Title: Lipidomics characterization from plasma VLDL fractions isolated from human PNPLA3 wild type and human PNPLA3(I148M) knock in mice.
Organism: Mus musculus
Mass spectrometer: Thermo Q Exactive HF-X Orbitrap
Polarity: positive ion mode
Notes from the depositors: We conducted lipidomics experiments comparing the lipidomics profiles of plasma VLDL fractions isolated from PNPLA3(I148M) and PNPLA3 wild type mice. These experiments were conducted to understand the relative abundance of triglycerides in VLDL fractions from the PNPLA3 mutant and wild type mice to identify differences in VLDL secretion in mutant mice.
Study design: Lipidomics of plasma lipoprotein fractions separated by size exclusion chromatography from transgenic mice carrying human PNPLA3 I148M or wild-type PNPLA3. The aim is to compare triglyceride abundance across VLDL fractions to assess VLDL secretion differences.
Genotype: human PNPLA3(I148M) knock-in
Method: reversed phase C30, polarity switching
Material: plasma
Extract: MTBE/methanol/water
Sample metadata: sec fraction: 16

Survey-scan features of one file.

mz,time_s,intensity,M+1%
307.2478,89,2.2e5,-
281.2106,89,1.1e5,-
324.2744,90,2.1e5,-
250.1590,91,1.8e5,-
258.1855,93,1.3e5,-
316.2845,93,1.0e5,-
209.1900,94,1.3e5,-
270.2426,95,1.1e5,-
250.2165,95,9.7e4,-
271.1691,96,2.7e5,-
337.2347,96,2.4e5,-
332.2793,96,1.3e5,-
268.1907,97,2.8e5,-
258.2216,97,2.4e5,26
324.2531,98,1.2e5,-
289.2372,100,3.2e5,-
287.2004,100,1.2e5,-
264.1744,101,2.2e5,-
329.2084,101,1.5e5,-
307.2265,101,1.5e5,-
289.2160,101,1.3e5,-
276.1666,101,9.4e4,-
321.2411,102,1.2e5,-
233.1105,103,2.8e5,-
359.3630,104,1.1e5,-
387.1911,104,2.0e5,41
432.2211,104,1.6e5,-
707.2831,105,2.4e5,49
558.4219,105,1.0e5,-
260.2010,106,1.1e5,-
402.2273,107,2.0e5,-
416.2060,108,2.3e5,29
514.3955,108,1.3e5,-
417.4050,109,2.7e5,25
310.1796,109,2.2e5,-
470.3688,109,1.6e5,29
232.1121,111,4.8e5,16
426.3426,111,2.3e5,-
313.1432,111,1.7e5,-
382.3164,111,1.7e5,-
